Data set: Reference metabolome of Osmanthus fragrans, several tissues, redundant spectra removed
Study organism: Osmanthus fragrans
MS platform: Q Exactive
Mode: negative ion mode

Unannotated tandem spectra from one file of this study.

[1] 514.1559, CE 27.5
top, 70-100%: 61.9882

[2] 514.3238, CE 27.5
top, 70-100%: 61.9882

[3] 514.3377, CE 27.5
top, 70-100%: 61.9882

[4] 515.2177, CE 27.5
top, 70-100%: 234.0768	372.1444
mid, 10-30%: 176.0713	202.0507	203.0583	204.0662	208.0976	220.0612	515.2167
low, 0-10%: 204.0300

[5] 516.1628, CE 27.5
top, 70-100%: 78.9589
mid, 10-30%: 96.9695	516.1631
low, 0-10%: 484.1370

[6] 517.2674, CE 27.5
top, 70-100%: 96.9600
low, 0-10%: 59.0137

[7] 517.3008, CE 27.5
top, 70-100%: 75.0086
low, 0-10%: 59.0137

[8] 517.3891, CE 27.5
top, 70-100%: 59.0137

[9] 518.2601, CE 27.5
top, 70-100%: 61.9882

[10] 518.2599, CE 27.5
top, 70-100%: 61.9882

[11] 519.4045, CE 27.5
top, 70-100%: 59.0137

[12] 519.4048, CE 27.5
top, 70-100%: 59.0137
low, 0-10%: 75.0087

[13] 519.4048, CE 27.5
top, 70-100%: 59.0137
high, 30-70%: 152.9957
mid, 10-30%: 78.9590

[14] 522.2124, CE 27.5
top, 70-100%: 218.0818	340.1548
high, 30-70%: 314.1759
mid, 10-30%: 137.0605	150.0557	176.0351	181.0868	216.0661	256.0608	324.1234

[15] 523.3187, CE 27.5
top, 70-100%: 487.3427
low, 0-10%: 488.3437

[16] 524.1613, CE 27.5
top, 70-100%: 61.9882
low, 0-10%: 461.1656

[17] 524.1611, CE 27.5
top, 70-100%: 61.9882

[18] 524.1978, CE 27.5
top, 70-100%: 61.9882

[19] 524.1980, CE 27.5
top, 70-100%: 61.9882
mid, 10-30%: 300.1237
low, 0-10%: 59.0138	119.0502

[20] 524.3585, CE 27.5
top, 70-100%: 61.9882

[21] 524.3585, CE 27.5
top, 70-100%: 61.9882

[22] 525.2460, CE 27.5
top, 70-100%: 82.9541

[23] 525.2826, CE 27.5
top, 70-100%: 61.9882	253.2170	525.2817
high, 30-70%: 59.0136	78.9590	119.0502	152.9952	300.1226	301.1297	496.4675

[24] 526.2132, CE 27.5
top, 70-100%: 61.9882

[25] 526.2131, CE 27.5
top, 70-100%: 61.9882

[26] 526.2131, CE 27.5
top, 70-100%: 61.9882

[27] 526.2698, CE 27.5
top, 70-100%: 251.2012
high, 30-70%: 476.2780
low, 0-10%: 78.9589	252.2042

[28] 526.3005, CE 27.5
top, 70-100%: 82.9540
high, 30-70%: 84.0089	84.9511	277.2173
low, 0-10%: 425.3389

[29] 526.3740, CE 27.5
top, 70-100%: 463.3791
mid, 10-30%: 61.9881	135.0813	421.3675
low, 0-10%: 70.8884	78.9751	283.1447	422.1545	464.3832	473.5266

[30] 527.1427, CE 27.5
top, 70-100%: 96.9600

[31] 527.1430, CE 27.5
top, 70-100%: 96.9600

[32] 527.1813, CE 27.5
top, 70-100%: 303.1134
high, 30-70%: 59.0137	137.0607	275.0824
mid, 10-30%: 287.1187	363.1346	527.1815
low, 0-10%: 243.0921	304.1165	319.1443

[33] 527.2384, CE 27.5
top, 70-100%: 277.2168
high, 30-70%: 445.2355
low, 0-10%: 78.9590	110.9851	278.2198

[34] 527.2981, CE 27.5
top, 70-100%: 255.2322
high, 30-70%: 152.9957	527.2977
mid, 10-30%: 59.0136	78.9588
low, 0-10%: 61.9880	82.9539	197.0208	256.2349	271.0595

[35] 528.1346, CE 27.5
top, 70-100%: 61.9882

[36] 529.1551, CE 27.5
top, 70-100%: 161.0242
high, 30-70%: 529.1542
mid, 10-30%: 133.0294
low, 0-10%: 59.0137	71.0137	85.0293

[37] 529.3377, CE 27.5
top, 70-100%: 305.2483
low, 0-10%: 59.0137	306.2517

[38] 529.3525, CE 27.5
top, 70-100%: 59.0137

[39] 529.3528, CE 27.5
top, 70-100%: 59.0137

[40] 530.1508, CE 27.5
top, 70-100%: 61.9882

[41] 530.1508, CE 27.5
top, 70-100%: 61.9882

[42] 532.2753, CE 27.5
top, 70-100%: 61.9882
low, 0-10%: 59.0137

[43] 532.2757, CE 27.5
top, 70-100%: 61.9882

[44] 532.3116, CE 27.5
top, 70-100%: 61.9882

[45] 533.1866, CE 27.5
top, 70-100%: 149.0607
mid, 10-30%: 164.0478	179.0711	287.0920	311.1132
low, 0-10%: 135.0452	179.0351	205.0505	371.1124	533.1866

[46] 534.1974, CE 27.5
top, 70-100%: 59.0137
high, 30-70%: 195.0661
mid, 10-30%: 292.1187	534.1964
low, 0-10%: 96.9600	166.0874	216.1025	248.1290	308.1138	490.1710

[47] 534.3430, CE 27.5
top, 70-100%: 61.9882
low, 0-10%: 152.9956

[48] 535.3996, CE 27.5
top, 70-100%: 59.0137

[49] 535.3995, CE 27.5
top, 70-100%: 59.0137

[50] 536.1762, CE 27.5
top, 70-100%: 59.0137
high, 30-70%: 195.0659
mid, 10-30%: 88.9880	161.0243	536.1774
low, 0-10%: 179.0347	278.1024	296.1135	338.1240	492.1496

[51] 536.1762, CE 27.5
top, 70-100%: 59.0137
high, 30-70%: 195.0659
mid, 10-30%: 88.9880	161.0243	536.1774
low, 0-10%: 179.0347	278.1024	296.1135	338.1240	492.1496

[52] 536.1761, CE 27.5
top, 70-100%: 88.9880
mid, 10-30%: 60.9930
low, 0-10%: 59.0137	61.9882

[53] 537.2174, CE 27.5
top, 70-100%: 183.1023
low, 0-10%: 83.0138

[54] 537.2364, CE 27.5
top, 70-100%: 96.9600

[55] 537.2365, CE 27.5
top, 70-100%: 116.9285
mid, 10-30%: 99.9257	117.0195
low, 0-10%: 61.9883	116.9724

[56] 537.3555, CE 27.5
top, 70-100%: 455.3523	537.3555
low, 0-10%: 456.3559

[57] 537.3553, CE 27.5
top, 70-100%: 455.3522
high, 30-70%: 537.3553
low, 0-10%: 61.9882	456.3557

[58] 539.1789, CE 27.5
top, 70-100%: 96.9600
low, 0-10%: 59.0137	61.9882

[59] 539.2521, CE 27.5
top, 70-100%: 96.9600

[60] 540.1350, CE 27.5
top, 70-100%: 161.0242	477.1395
mid, 10-30%: 61.9883	133.0295	135.0450
low, 0-10%: 59.0137	71.0137	89.0245	179.0347	478.1444

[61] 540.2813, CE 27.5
top, 70-100%: 61.9883

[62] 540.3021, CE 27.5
top, 70-100%: 61.9882

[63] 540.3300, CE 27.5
top, 70-100%: 61.9882	540.3296
mid, 10-30%: 455.3520

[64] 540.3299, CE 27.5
top, 70-100%: 61.9882
high, 30-70%: 540.3297
low, 0-10%: 455.3519

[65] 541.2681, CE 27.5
top, 70-100%: 96.9600
low, 0-10%: 68.9982

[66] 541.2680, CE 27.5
top, 70-100%: 96.9600
high, 30-70%: 541.2677

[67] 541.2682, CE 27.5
top, 70-100%: 96.9600
high, 30-70%: 541.2680

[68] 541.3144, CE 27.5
top, 70-100%: 96.9600
low, 0-10%: 61.9882

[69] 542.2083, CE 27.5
top, 70-100%: 61.9882

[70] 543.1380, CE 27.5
top, 70-100%: 96.9600
low, 0-10%: 78.9589

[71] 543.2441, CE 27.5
top, 70-100%: 153.0919	197.0816
low, 0-10%: 543.2437

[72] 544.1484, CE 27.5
top, 70-100%: 96.9600

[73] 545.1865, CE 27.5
top, 70-100%: 96.9600
high, 30-70%: 135.0451	179.0348	545.1870
mid, 10-30%: 161.0243
low, 0-10%: 133.0295

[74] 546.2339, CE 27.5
top, 70-100%: 59.0137
high, 30-70%: 137.0607
mid, 10-30%: 246.1498	322.1655	364.1764	546.2336
low, 0-10%: 130.0871	272.1288	290.1396	308.1499

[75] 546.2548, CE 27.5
top, 70-100%: 61.9882

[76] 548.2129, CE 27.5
top, 70-100%: 59.0137
high, 30-70%: 548.2129
mid, 10-30%: 96.9600	195.0659	232.1338
low, 0-10%: 200.1075	218.1182	276.1238	295.0818	308.1496

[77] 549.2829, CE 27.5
top, 70-100%: 277.2165	549.2809
high, 30-70%: 152.9957	190.9107	263.7937	358.7939	491.0566

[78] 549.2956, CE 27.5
top, 70-100%: 96.9600
low, 0-10%: 59.0137

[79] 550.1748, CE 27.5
top, 70-100%: 59.0137
mid, 10-30%: 96.9600	179.0712
low, 0-10%: 68.9956	112.9855	148.0437	198.0593	266.0848	296.0956	308.0958

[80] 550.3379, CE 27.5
top, 70-100%: 61.9882

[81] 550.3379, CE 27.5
top, 70-100%: 61.9882

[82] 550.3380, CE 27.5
top, 70-100%: 61.9883

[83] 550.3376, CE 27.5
top, 70-100%: 61.9882
low, 0-10%: 59.0137

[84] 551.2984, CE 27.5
top, 70-100%: 61.9882	96.9600
high, 30-70%: 59.0137	70.0223
mid, 10-30%: 78.9586	152.9959	371.4524	461.3591	486.1535	551.3065

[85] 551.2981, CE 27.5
top, 70-100%: 152.9956	279.2326	551.2952
high, 30-70%: 78.9589	277.2169
mid, 10-30%: 197.0220	271.0581	469.3343
low, 0-10%: 61.9880	96.9695

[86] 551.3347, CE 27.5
top, 70-100%: 423.3262	469.3315	551.3348
mid, 10-30%: 61.9882	96.9600
low, 0-10%: 424.3302	425.3430	470.3342

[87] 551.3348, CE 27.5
top, 70-100%: 469.3314
high, 30-70%: 551.3346
mid, 10-30%: 470.3346

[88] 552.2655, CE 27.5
top, 70-100%: 61.9882

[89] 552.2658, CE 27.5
top, 70-100%: 61.9882

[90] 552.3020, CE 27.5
top, 70-100%: 61.9882
mid, 10-30%: 471.3471

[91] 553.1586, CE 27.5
top, 70-100%: 96.9600

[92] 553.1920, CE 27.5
top, 70-100%: 153.0919	197.0816
low, 0-10%: 134.0374	193.0500

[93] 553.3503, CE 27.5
top, 70-100%: 471.3473	553.3487
mid, 10-30%: 61.9863	61.9899
low, 0-10%: 80.9672	472.3506

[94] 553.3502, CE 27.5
top, 70-100%: 471.3472	553.3503
mid, 10-30%: 407.3316
low, 0-10%: 61.9882	409.3068	411.3262	425.3423	427.3607	472.3512	473.3249

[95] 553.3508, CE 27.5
top, 70-100%: 553.3502
high, 30-70%: 453.3372	471.3474
mid, 10-30%: 61.9883	407.3329	451.3202
low, 0-10%: 391.3009	425.3387	454.3426	472.3527

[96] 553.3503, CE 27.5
top, 70-100%: 553.3503
high, 30-70%: 453.3365	471.3474
mid, 10-30%: 61.9882	407.3311	451.3208
low, 0-10%: 391.2999	405.3157	454.3394	472.3526

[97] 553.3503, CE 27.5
top, 70-100%: 471.3470	553.3496
low, 0-10%: 453.3372	472.3508

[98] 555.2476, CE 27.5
top, 70-100%: 96.9600
high, 30-70%: 555.2468
low, 0-10%: 59.0137	475.2904

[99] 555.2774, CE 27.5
top, 70-100%: 115.9206	555.2775
mid, 10-30%: 99.9257
low, 0-10%: 100.9335

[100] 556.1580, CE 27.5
top, 70-100%: 78.9589
high, 30-70%: 96.9695
mid, 10-30%: 96.9600	556.1583
low, 0-10%: 95.9616	140.0117

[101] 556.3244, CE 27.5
top, 70-100%: 61.9882	556.3240
low, 0-10%: 471.3482

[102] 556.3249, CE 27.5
top, 70-100%: 61.9882
high, 30-70%: 556.3270
low, 0-10%: 471.3472

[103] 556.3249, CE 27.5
top, 70-100%: 61.9882	556.3238
mid, 10-30%: 471.3470

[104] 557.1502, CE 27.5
top, 70-100%: 88.9880
mid, 10-30%: 60.9930

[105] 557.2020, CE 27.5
top, 70-100%: 119.0501	163.0398
low, 0-10%: 96.9599	145.0293

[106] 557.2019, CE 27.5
top, 70-100%: 119.0501	163.0399
low, 0-10%: 145.0293

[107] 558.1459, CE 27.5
top, 70-100%: 61.9882

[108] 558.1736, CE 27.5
top, 70-100%: 78.9589
high, 30-70%: 171.0061	558.1733
mid, 10-30%: 96.9695	152.9957	334.0691
low, 0-10%: 214.0482

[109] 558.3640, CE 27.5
top, 70-100%: 61.9882
low, 0-10%: 155.0347

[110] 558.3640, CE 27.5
top, 70-100%: 61.9883

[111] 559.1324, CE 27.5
top, 70-100%: 96.9600
low, 0-10%: 78.9590

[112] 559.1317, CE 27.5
top, 70-100%: 96.9600
mid, 10-30%: 78.9589	96.9692

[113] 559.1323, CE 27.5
top, 70-100%: 96.9600
low, 0-10%: 78.9590

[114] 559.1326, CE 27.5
top, 70-100%: 96.9600

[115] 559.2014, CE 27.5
top, 70-100%: 173.0453
mid, 10-30%: 93.0345	559.2021
low, 0-10%: 71.0138	111.0452	137.0240	155.0349	179.1076	223.0974	397.1499

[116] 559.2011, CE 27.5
top, 70-100%: 173.0452
mid, 10-30%: 93.0345	559.2015
low, 0-10%: 67.0188	71.0137	111.0450	137.0243	179.1075	223.0974	397.1493

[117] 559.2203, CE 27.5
top, 70-100%: 116.9284
mid, 10-30%: 99.9257	117.0192
low, 0-10%: 73.0294	116.9722

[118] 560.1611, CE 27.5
top, 70-100%: 61.9882
